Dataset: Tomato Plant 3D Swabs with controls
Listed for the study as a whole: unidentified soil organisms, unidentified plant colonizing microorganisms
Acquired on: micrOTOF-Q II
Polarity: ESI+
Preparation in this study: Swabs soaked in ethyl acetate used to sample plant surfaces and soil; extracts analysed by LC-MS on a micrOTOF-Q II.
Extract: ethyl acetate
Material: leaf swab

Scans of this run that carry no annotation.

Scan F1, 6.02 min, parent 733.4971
233.1874	186
239.1990	199
251.2028	141
261.1939	327
279.2151	999
280.2149	141
281.2188	99
297.2304	149
298.2352	106
361.4080	95
449.4167	151
505.5022	134
561.5854	296
562.5948	163
618.6758	106
621.6358	292
673.7673	906
674.7651	267
675.7836	141
729.8488	110
730.8555	261
731.8593	257

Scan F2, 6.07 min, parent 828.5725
260.2798	193
288.2928	267
306.3116	158
334.3178	453
352.3293	160
374.3252	357
477.5372	204
486.5114	192
544.5286	213
546.5483	325
598.6750	309
656.7029	601
657.7089	248
658.7226	460
659.7201	145
710.8542	311
716.7615	235
718.7666	228
768.8860	528
769.8914	433
770.8955	999
771.8970	333

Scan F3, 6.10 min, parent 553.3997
263.2592	51
313.2538	999
314.2572	131
315.2529	50

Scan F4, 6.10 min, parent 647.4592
213.1232	23
286.2072	60
304.2243	58
335.2927	25
405.2813	58
423.2929	203
424.3029	33
461.3517	33
479.3680	40
480.3730	26
535.4449	999
536.4478	301
537.4567	150
591.5190	60
645.6138	23

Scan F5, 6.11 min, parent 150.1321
120.1089	37
134.1268	167
135.1358	999
136.1396	107

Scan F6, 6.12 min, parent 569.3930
283.3268	452
305.3082	365
329.2484	278
391.3720	365
401.2943	999
402.2893	413
432.9677	365
525.5090	327
555.1938	490
565.4967	259
566.4940	327
566.7075	413
567.4952	528
567.7421	317

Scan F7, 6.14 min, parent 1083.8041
263.2578	29
313.2526	887
314.2563	156
315.2571	42
362.3159	41
553.5125	999
554.5173	260
555.5188	74
556.5222	27

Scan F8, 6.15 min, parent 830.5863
242.2085	226
270.2124	179
277.1684	383
288.2256	461
295.1866	260
334.2420	702
335.2453	174
352.2554	192
486.3938	477
487.3922	302
546.4229	253
598.5365	659
658.5750	616
659.5842	237
710.6953	301
718.6125	281
768.7126	220
770.7268	999
771.7336	583
772.7351	188
773.7028	188
828.7512	460

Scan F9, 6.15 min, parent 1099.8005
212.1692	55
226.9992	42
251.1464	40
263.2628	67
266.2532	44
313.2522	999
314.2548	256
315.2585	96
332.2789	52
335.2721	51
349.2712	45
400.4398	58
553.5127	767
554.5176	296
555.5139	56
569.5148	109
570.5112	51
649.6030	46
769.6749	52
996.6076	42
1041.9479	94
1042.9540	35

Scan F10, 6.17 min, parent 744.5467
205.1337	197
212.1680	173
223.1477	161
251.1499	993
269.1641	695
305.2438	170
308.2205	204
403.3017	205
460.3726	326
463.3357	253
515.4476	306
572.5198	426
573.5225	199
575.4827	493
627.5995	180
632.5524	232
635.5228	287
684.6703	513
685.6727	278
687.6343	999
688.6456	181
742.6881	576

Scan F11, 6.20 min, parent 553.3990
263.2020	62
312.1759	42
313.1815	999
314.1875	215
315.1791	67
550.6207	23

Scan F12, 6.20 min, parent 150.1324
120.0814	19
134.0968	89
135.1055	585
136.1079	50
148.1153	13
150.1294	999

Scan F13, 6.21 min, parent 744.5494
205.0851	197
233.0820	215
251.0933	770
269.1038	845
308.1519	335
403.2076	198
460.2632	403
463.2329	227
515.3329	326
572.3887	665
573.3918	183
575.3555	410
627.4557	240
630.3932	194
632.4141	418
633.4209	197
635.3759	235
684.5174	722
685.5179	348
687.4772	999
688.4857	262
742.5162	622

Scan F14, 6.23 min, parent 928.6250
280.1726	273
298.1817	351
308.1705	286
321.1822	275
326.1754	651
344.1881	453
354.1718	392
372.1816	439
373.1756	217
390.1925	494
391.1975	262
524.2974	315
584.3141	325
636.4225	340
696.4427	390
756.4610	392
757.4821	293
808.5662	486
809.5859	276
868.5917	956
869.6139	999
870.6212	408

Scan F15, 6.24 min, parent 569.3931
158.9623	198
226.9474	315
313.1819	876
314.1762	342
327.1960	999
328.2007	329
329.1858	274
385.1901	233
401.2019	185
478.4523	267
567.3976	814

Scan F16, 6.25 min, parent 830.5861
115.1438	157
150.1297	219
259.1027	310
277.1078	428
288.1581	167
295.1194	426
314.1395	115
316.1556	182
332.1490	150
334.1669	193
352.1728	138
486.2873	149
587.4028	174
598.3981	128
658.4381	153
718.4437	139
768.5362	156
770.5553	193
771.5576	159
773.5115	116
828.5488	251
830.5829	999

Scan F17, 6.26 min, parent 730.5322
150.1268	30
250.1519	22
293.1656	69
325.0971	24
377.1922	25
379.1419	27
391.2661	22
437.2115	24
503.2669	23
515.3646	26
549.3433	95
634.4626	23
661.4651	220
662.4683	126
663.4713	39
687.4399	35
725.9485	23
727.5083	999
728.0114	885
728.5080	471
729.0117	213
730.5233	53

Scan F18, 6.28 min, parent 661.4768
161.0628	45
179.0722	48
197.0833	38
207.0667	77
225.0785	249
325.0900	37
377.1940	225
378.1945	58
419.1992	40
437.2127	240
438.2197	62
489.3171	260
490.3190	84
546.3701	110
547.3818	38
549.3372	999
550.3419	281
551.3420	56
601.4424	448
602.4467	203
658.4984	360
659.5022	211

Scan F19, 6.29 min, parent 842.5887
254.1565	232
272.1649	248
282.1520	351
300.1607	558
318.1712	315
328.1541	195
346.1649	999
347.1673	182
364.1779	213
386.1556	188
498.2831	395
558.3025	334
610.4039	544
611.4031	215
670.4227	520
671.4327	219
722.5293	246
723.5266	238
730.4458	273
782.5502	965
783.5630	676
784.5738	185

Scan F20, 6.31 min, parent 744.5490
205.0878	156
223.0983	56
233.0834	199
251.0933	999
252.0936	69
269.1062	99
319.1847	71
381.2177	59
460.2671	94
463.2360	119
515.3302	62
572.3817	124
575.3584	179
630.4000	60
632.4088	106
635.3723	84
682.5027	119
684.5101	122
685.5236	58
687.4782	259
688.4894	116
742.5247	138

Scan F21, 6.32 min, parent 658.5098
161.0613	65
179.0722	68
189.0556	40
197.0815	42
207.0670	140
225.0783	539
243.0874	53
377.1946	267
378.1951	34
434.2493	111
437.2120	115
489.3165	587
490.3167	101
544.3546	45
545.3566	30
546.3729	251
547.3760	111
549.3363	638
550.3392	85
601.4422	999
602.4442	159
656.4835	86

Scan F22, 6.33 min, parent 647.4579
150.1269	97
312.1638	77
323.1666	97
333.1725	130
406.2374	136
423.2013	77
475.3058	242
535.3173	380
536.3212	165
537.3446	256
538.3553	85
587.4158	295
588.4193	118
629.4303	118
643.4936	139
644.4205	88
645.4606	999

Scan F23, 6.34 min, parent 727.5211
601.4317	37
658.4958	173
659.5011	108
660.4844	26
661.4595	999
662.4655	244
663.4619	24
666.5387	34
685.4295	29
709.7390	25
724.8290	74
725.1575	73
725.5078	28
725.8170	35

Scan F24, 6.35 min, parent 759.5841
246.1491	88
256.1356	89
274.1446	175
302.1399	98
317.1711	62
320.1490	505
321.1513	101
360.1379	104
472.2629	316
473.2682	103
532.2888	60
535.3221	109
584.3860	435
585.3900	197
644.4096	212
645.4133	86
647.4435	224
648.4493	92
696.5110	303
697.5137	228
756.5319	999
757.5372	714

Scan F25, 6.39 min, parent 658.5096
161.0617	69
179.0668	69
189.0519	47
207.0674	98
225.0775	726
265.0749	62
355.2176	39
377.1905	203
432.2318	74
434.2488	193
437.2058	207
489.3134	473
490.3182	96
544.3584	115
545.3613	56
546.3743	487
547.3776	89
549.3351	999
550.3414	99
601.4384	729
602.4480	121
656.4807	310

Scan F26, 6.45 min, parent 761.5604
150.1264	32
391.2847	20
405.1907	21
423.1975	70
517.3079	50
535.3207	193
536.3346	53
647.4461	347
648.4454	149
649.4460	25
698.5217	32
756.5334	34
757.5412	70
758.5384	99
759.5679	999
761.5676	142

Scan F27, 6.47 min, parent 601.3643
150.1237	650
251.1444	512
298.2144	737
315.1631	587
319.1870	325
361.1566	500
433.1640	524
537.3979	999
538.3951	362
599.4215	325

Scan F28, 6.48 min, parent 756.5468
150.1285	239
246.1519	76
256.1331	67
320.1482	226
321.1528	70
360.1380	92
423.1958	126
472.2613	279
473.2694	110
501.3122	79
517.3157	90
532.2883	158
535.3235	358
584.3922	324
585.3928	85
644.4070	311
645.4157	152
647.4451	999
648.4454	178
696.5134	394
697.5177	164
753.4531	62

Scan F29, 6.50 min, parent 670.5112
316.1156	59
334.1277	154
335.1271	27
428.2411	97
429.2385	24
446.2502	579
447.2547	124
448.2541	25
558.3735	999
559.3802	351
560.3789	92
601.3558	22

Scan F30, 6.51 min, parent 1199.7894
219.1759	385
670.4990	223
676.3638	146
682.4871	80
729.2991	117
732.3936	103
764.8451	77
844.5114	74
897.6136	163
898.5591	88
899.5872	188
900.6143	80
901.5924	117
919.5804	120
920.5737	94
921.5833	999
922.5847	511
923.5957	157
1182.4269	108
1195.7240	108
1197.3462	83
1197.7576	676

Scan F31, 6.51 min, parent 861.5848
212.1166	999
261.1082	307
265.1080	266
287.0968	323
293.1035	495
305.0993	276
311.1161	708
333.0897	551
351.1101	457
367.1812	254
577.2897	316
578.3132	294
689.4226	551
690.4241	332
691.4301	297
749.4352	269
751.4467	448
801.5466	927
802.5479	699
803.5608	602
858.5969	463
859.6010	467

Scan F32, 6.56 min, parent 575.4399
333.1703	26
351.1790	181
352.1807	34
463.3021	999
464.3058	284
465.3054	42

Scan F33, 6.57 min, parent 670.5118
212.1178	36
291.1618	32
316.1202	56
317.1253	33
334.1280	178
335.1305	52
428.2423	66
446.2478	647
447.2531	168
448.2498	31
558.3748	999
559.3759	447
560.3821	74
601.3463	109
629.3610	33
666.7850	57
667.1199	126
667.4496	114
667.8005	26
668.4420	50

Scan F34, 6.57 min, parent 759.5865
150.1278	52
274.1454	52
320.1475	112
321.1633	53
405.1853	97
423.1976	129
472.2645	40
515.3885	93
517.3068	67
535.3228	454
536.3270	146
537.3197	42
644.4179	48
645.4265	61
647.4476	999
648.4492	367
649.4532	162
650.4513	44
756.5290	906
757.0292	642
757.5429	449
758.0390	140

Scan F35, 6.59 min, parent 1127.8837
351.1686	30
439.2644	30
458.2032	39
463.3011	195
464.3051	51
477.3150	23
485.2761	27
513.2566	27
575.4287	999
576.4326	327
577.4356	124
578.4178	29
691.4463	24
734.3705	33
842.5599	43
899.5230	24
1070.7513	21
1125.7617	33

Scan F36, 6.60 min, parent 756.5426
150.1314	99
253.0732	111
270.1495	66
271.0853	89
320.1469	195
431.2406	113
432.1412	73
515.3834	158
516.3681	63
535.3220	178
544.3771	61
575.4295	108
608.4265	82
635.2341	68
645.4402	341
646.4276	77
647.4473	999
648.4453	139
678.3062	70
696.5222	77
753.5394	96
754.4725	70

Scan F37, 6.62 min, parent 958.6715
257.1193	267
275.1272	344
285.1126	352
296.1636	459
303.1202	698
314.1749	566
331.1185	604
349.1313	593
360.1819	348
388.1764	336
406.1809	309
614.3665	299
726.4888	427
727.5051	332
786.5126	427
787.5153	318
838.6144	289
841.5813	237
898.6429	999
899.6422	544
901.5988	681
956.6509	328

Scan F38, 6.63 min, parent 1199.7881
219.1719	91
575.4300	53
608.4246	62
681.4185	38
751.1695	51
757.5822	59
899.6052	58
900.5815	55
921.5745	117
922.5856	67
923.5762	38
1087.7487	59
1197.7645	53
1199.7719	999

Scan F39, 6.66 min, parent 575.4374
280.7507	11
333.1680	10
334.1719	9
351.1780	77
352.1881	13
371.1839	6
463.3044	177
464.3040	75
465.3134	25
535.3802	10
571.4371	7
572.4310	15
573.3910	9
573.4856	25
575.4302	999

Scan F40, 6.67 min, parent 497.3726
226.9486	23
263.2031	28
312.1770	17
329.1768	20
330.1786	19
453.3806	19
494.3907	11
494.5733	15
495.4117	57
497.3679	999

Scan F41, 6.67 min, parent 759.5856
226.9551	24
358.2332	27
403.2624	27
405.1822	42
423.1997	53
424.2086	51
431.2545	34
432.2351	62
515.3749	90
516.3829	30
517.3112	32
535.3278	192
536.3380	66
645.4453	45
646.4429	32
647.4515	370
648.4532	208
649.4598	61
756.5403	97
757.0353	79
757.5626	165
759.5801	999

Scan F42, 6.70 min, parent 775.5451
150.1271	40
175.0793	35
221.0882	38
247.0667	35
267.0878	103
268.0802	39
335.2275	43
551.2825	175
552.2941	43
553.2961	46
589.3389	62
604.3885	38
605.4088	96
607.3347	73
663.4076	302
664.4130	86
665.4270	73
715.5061	46
717.5341	52
718.5433	61
719.4786	73
775.5369	999

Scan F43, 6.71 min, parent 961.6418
285.1149	239
296.1642	157
303.1224	445
313.1095	245
314.1812	325
321.1355	179
331.1232	407
349.1310	464
367.1439	207
368.1542	185
406.1828	201
614.3620	241
615.3709	158
726.4724	158
846.5609	140
848.5550	161
898.6399	299
899.6475	144
901.5962	273
902.6189	217
958.6611	540
959.6686	999

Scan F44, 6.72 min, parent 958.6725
257.1170	292
285.1234	309
296.1688	317
303.1309	364
314.1769	253
325.1677	240
331.1173	279
349.1297	999
378.1936	463
388.1774	553
406.1845	703
614.3637	467
718.4307	377
724.4770	326
726.4836	699
727.4956	313
781.5405	274
786.5134	352
838.6235	437
847.5530	433
898.6444	600
899.6460	720

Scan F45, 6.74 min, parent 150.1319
120.0824	18
134.0973	74
135.1059	476
136.1095	47
150.1299	999

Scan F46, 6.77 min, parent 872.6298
231.1087	163
259.0992	475
261.1120	149
277.1084	324
287.0984	304
305.1028	461
316.1530	154
323.1133	776
531.2880	227
588.3506	271
643.4152	227
700.4723	399
701.4779	161
703.4355	391
755.5390	218
760.5045	171
812.5997	480
813.6074	162
815.5642	610
816.5635	187
870.6099	217
872.6229	999

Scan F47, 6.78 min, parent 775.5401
150.1273	100
221.0841	47
249.0761	58
265.0739	69
267.0905	145
285.0968	59
341.1597	48
491.2609	54
493.2708	71
551.2843	89
552.2841	70
606.4136	61
608.3491	46
663.4060	369
664.4120	132
665.4276	119
717.5435	81
718.5444	60
719.4730	50
772.5659	51
773.5901	84
775.5333	999

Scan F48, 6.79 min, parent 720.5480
234.1515	140
260.1250	135
278.1431	393
279.1530	146
324.1447	380
325.1523	185
372.2490	118
384.1711	84
390.2665	247
392.2796	75
408.2759	127
436.2702	250
437.2704	95
452.3001	138
454.2805	270
496.2921	636
497.2942	293
548.3907	140
564.4200	80
608.4151	859
609.4199	421
720.5444	999

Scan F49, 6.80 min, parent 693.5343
353.2265	53
369.2449	40
411.2699	207
412.2792	96
413.2851	76
519.3400	51
539.3699	65
578.3777	86
579.3790	63
580.3711	33
651.4741	111
667.1492	53
689.5029	72
690.5015	174
691.1358	58
691.4976	167
693.5312	999

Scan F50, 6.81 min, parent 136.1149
119.0693	40
120.0800	28
121.0898	262
122.0959	25
134.1018	70
136.1126	999

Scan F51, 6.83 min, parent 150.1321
120.0816	20
134.0977	70
135.1053	500
136.1077	47
150.1298	999

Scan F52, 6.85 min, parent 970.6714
280.1688	287
308.1653	257
326.1780	417
327.1765	220
336.1592	326
344.1852	333
354.1725	370
372.1792	346
382.1632	319
400.1772	472
418.1850	999
514.2386	247
626.3627	515
627.3737	330
738.4948	370
739.5058	245
798.5114	326
799.5104	216
850.6133	226
910.6349	978
911.6478	508
912.6522	239

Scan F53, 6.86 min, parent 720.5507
136.1118	197
234.1485	409
260.1285	230
278.1448	560
279.1371	251
280.1537	596
306.1333	357
324.1416	472
340.1790	233
372.2654	176
384.1681	242
390.2654	154
392.2822	218
436.2734	200
450.2899	209
452.2932	406
496.2969	742
497.2856	260
548.3881	312
564.4252	154
608.4177	999
609.4258	351

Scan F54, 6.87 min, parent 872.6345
259.0979	497
277.1137	278
287.0972	243
305.1032	257
316.1572	184
323.1136	999
362.1571	400
476.2235	188
531.2930	258
588.3535	348
643.4159	211
699.4621	176
700.4758	561
701.4748	292
703.4442	201
760.5020	263
810.5874	204
812.6044	586
813.6130	292
815.5623	386
816.5787	160
870.6016	424

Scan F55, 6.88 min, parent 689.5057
195.1071	13
353.1232	21
377.2283	13
401.2278	9
403.2498	18
421.2752	10
447.2353	18
465.2428	99
466.2446	59
467.2547	10
521.3015	9
577.3657	362
578.3752	111
579.3856	54
580.3834	26
619.4584	10
633.4379	10
685.4247	9
686.4833	21
687.5261	18
689.4965	999

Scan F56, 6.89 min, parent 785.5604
279.0815	69
297.0950	73
336.1456	29
353.1594	102
362.9284	25
562.3315	27
647.5799	23
665.2711	25
674.4662	50
675.4641	35
676.4468	23
677.4310	153
684.5131	29
727.4913	29
729.5248	155
730.5197	35
782.1509	25
782.5482	35
783.1453	25
783.5557	30
783.8755	53
785.5564	999

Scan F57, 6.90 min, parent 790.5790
207.1042	283
235.1000	139
261.0800	126
279.0906	604
297.0973	448
393.1503	152
505.2763	588
506.2847	122
565.2960	319
617.4041	597
618.4029	364
673.4643	129
674.4601	181
675.4671	115
677.4219	929
678.4335	234
679.4324	115
729.5270	999
730.5342	429
786.5800	269
787.5878	458
788.5848	221

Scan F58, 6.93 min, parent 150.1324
120.0800	26
134.0967	78
135.1057	499
136.1079	57
150.1297	999

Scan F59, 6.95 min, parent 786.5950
233.0797	113
251.0925	128
261.0797	141
279.0884	772
297.0954	234
393.1484	105
505.2763	470
506.2764	76
561.3323	75
562.3344	159
565.2984	132
617.4024	794
618.4003	154
673.4565	92
674.4594	319
675.4629	150
677.4230	522
678.4320	105
729.5276	999
730.5280	226
784.5651	173
786.5834	790

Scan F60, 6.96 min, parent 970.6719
280.1792	105
298.1809	147
308.1657	255
309.1889	126
326.1812	252
336.1576	194
354.1763	222
372.1893	320
400.1726	434
418.1852	323
626.3666	351
627.3538	110
738.4896	341
739.4905	150
798.5094	266
799.5238	147
850.6147	308
851.6294	137
910.6329	532
911.6531	490
912.6767	307
970.6630	999

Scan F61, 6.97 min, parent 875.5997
241.0884	177
245.0901	202
259.0970	386
277.1046	175
287.0937	375
288.0920	127
305.1065	268
306.1014	114
323.1141	999
324.1148	218
379.1778	150
531.2899	135
588.3443	107
643.4101	110
700.4752	109
703.4363	172
812.5909	178
815.5640	318
816.5786	147
872.6219	304
873.6343	214
875.5880	670

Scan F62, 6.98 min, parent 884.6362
150.1253	160
282.1486	324
300.1597	366
302.1737	152
310.1479	228
328.1537	382
330.1763	158
346.1693	157
374.1610	591
375.1643	336
392.1725	265
488.2262	234
489.2313	147
600.3521	698
601.3593	236
712.4720	721
713.4800	314
772.5024	253
773.5063	152
824.5995	999
825.6039	618
826.6100	163

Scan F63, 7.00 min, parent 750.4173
226.9479	26
331.1468	31
333.0744	31
387.2183	35
411.2748	42
427.2641	41
447.1616	41
469.3165	167
470.3112	54
471.1394	25
631.4264	69
653.3275	50
654.3206	40
655.3159	43
677.2977	37
693.3376	309
694.3492	157
695.3494	113
709.3768	999
710.3811	565
711.3787	533
712.3763	138
